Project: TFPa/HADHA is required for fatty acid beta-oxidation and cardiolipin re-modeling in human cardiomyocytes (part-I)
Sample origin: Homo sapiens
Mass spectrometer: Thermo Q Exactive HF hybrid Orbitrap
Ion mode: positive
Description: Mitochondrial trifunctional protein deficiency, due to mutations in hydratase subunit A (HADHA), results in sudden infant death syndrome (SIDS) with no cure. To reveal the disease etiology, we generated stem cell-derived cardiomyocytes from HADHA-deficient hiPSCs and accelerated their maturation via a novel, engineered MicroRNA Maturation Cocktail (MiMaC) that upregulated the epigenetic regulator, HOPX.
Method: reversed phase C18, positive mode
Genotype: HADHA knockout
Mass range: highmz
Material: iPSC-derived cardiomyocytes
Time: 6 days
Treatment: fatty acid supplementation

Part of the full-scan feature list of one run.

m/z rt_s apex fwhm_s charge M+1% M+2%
1568.088 287 2.1e5 2 1 155 -
1522.120 287 1.7e5 3 1 94 -
1486.081 287 1.5e5 2 1 93 -
1741.135 287 1.4e5 3 1 89 51
1454.057 287 1.3e5 2 - - -
1679.106 287 8.1e4 3 - - -
1283.802 287 7.3e4 2 - - -
1710.096 287 5.9e4 2 1 110 -
1828.040 287 5.6e4 2 1 89 -
1295.296 287 5.5e4 2 - - -
1284.304 287 5.4e4 2 - - -
1652.581 287 4.4e4 2 - - -
1498.121 287 3.6e5 3 1 92 53
1534.115 287 1.7e5 3 - - -
1689.124 287 7.7e4 3 - - -
1465.313 287 6.3e4 2 - - -
1772.102 288 1.7e5 3 1 112 -
1702.104 288 1.1e5 4 1 61 -
1502.118 288 1.1e5 3 1 63 -
1659.081 288 9.0e4 3 1 96 -
1349.808 288 4.4e4 2 - - -
1361.805 288 3.8e4 2 - - -
1812.070 288 1.4e5 3 1 91 -
1793.588 288 6.9e4 3 1 82 -
1583.122 288 1.3e5 2 - - -
1557.108 288 5.1e4 3 1 138 -
1767.146 289 2.1e5 4 1 115 57
1640.154 289 1.2e5 2 - - -
1271.779 289 1.0e5 4 - - -
1628.084 289 2.4e5 4 - - -
1485.143 289 2.0e5 3 - - -
1618.101 289 1.5e5 3 - - -
1511.154 290 2.5e5 2 1 89 -
1714.095 290 1.9e5 2 - - -
1573.135 290 1.7e5 3 - - -
1591.597 291 3.7e5 3 - - -
1494.065 291 3.8e5 3 1 121 -
1526.047 292 4.1e5 2 1 140 91
1699.100 292 3.2e5 4 1 119 -
1446.040 292 2.6e5 2 1 120 -
1585.065 292 4.1e5 2 - - -
1667.100 292 3.8e5 4 1 128 -
1615.118 292 2.7e5 4 - - -
1588.613 292 2.4e5 3 - - -
1954.383 292 2.0e5 3 - - -
1629.091 292 1.9e5 6 - - -
1643.091 293 4.3e5 2 1 90 -
1602.082 293 3.8e5 2 1 68 -
1702.119 293 3.3e5 2 - - -
1726.123 293 3.1e5 2 - - -
1642.175 293 2.9e5 7 - - -
1545.587 293 2.3e5 5 - - -
1975.390 294 3.6e5 8 1 86 -
1956.911 294 3.0e5 2 2 130 -
1922.885 294 3.0e5 6 - - -
1934.892 295 4.3e5 3 - - -
1920.420 295 3.5e5 4 1 99 -
1975.903 295 3.5e5 5 - - -
1947.391 295 3.5e5 4 - - -
1487.083 295 3.1e5 4 - - -
1947.905 295 1.9e5 3 - - -
1913.872 295 1.7e5 5 2 252 -
1936.417 296 4.0e5 3 - - -
1920.897 296 3.6e5 4 - - -
1942.389 296 3.6e5 9 2 144 -
1517.492 296 3.6e5 4 - - -
1535.599 296 3.5e5 5 - - -
1497.155 296 2.6e5 3 - - -
1566.603 296 1.7e5 4 - - -
1935.893 296 4.2e5 4 1 68 -
1946.902 296 3.7e5 5 - - -
1962.893 296 3.6e5 7 - - -
1901.872 296 3.2e5 3 - - -
1943.893 297 4.1e5 5 1 51 -
1950.891 297 3.5e5 5 2 134 -
1944.407 297 3.3e5 5 - - -
1929.880 297 3.3e5 2 1 117 -
1910.892 297 3.3e5 2 - - -
1631.138 297 3.2e5 2 - - -
1567.598 297 2.7e5 8 - - -
1602.087 297 1.6e5 3 - - -
1237.782 297 1.2e5 2 - - -
1930.393 297 3.0e5 7 2 129 -
1551.610 298 3.8e5 2 - - -
1927.877 298 2.5e5 6 - - -
1555.609 298 3.5e5 4 - - -
1958.399 298 2.0e5 5 - - -
1489.047 299 4.2e5 3 - - -
1976.896 299 3.8e5 3 - - -
1952.887 299 2.9e5 4 1 99 91
1557.603 299 2.7e5 5 1 118 -
1644.112 299 2.5e5 4 - - -
1601.073 299 2.4e5 4 - - -
1565.620 299 2.3e5 3 - - -
1967.877 299 2.1e5 3 1 122 -
1603.083 299 2.1e5 4 - - -
1969.917 299 2.1e5 3 - - -
1924.888 299 2.1e5 4 1 130 -
1977.375 299 2.0e5 4 - - -
1511.094 299 1.9e5 3 - - -
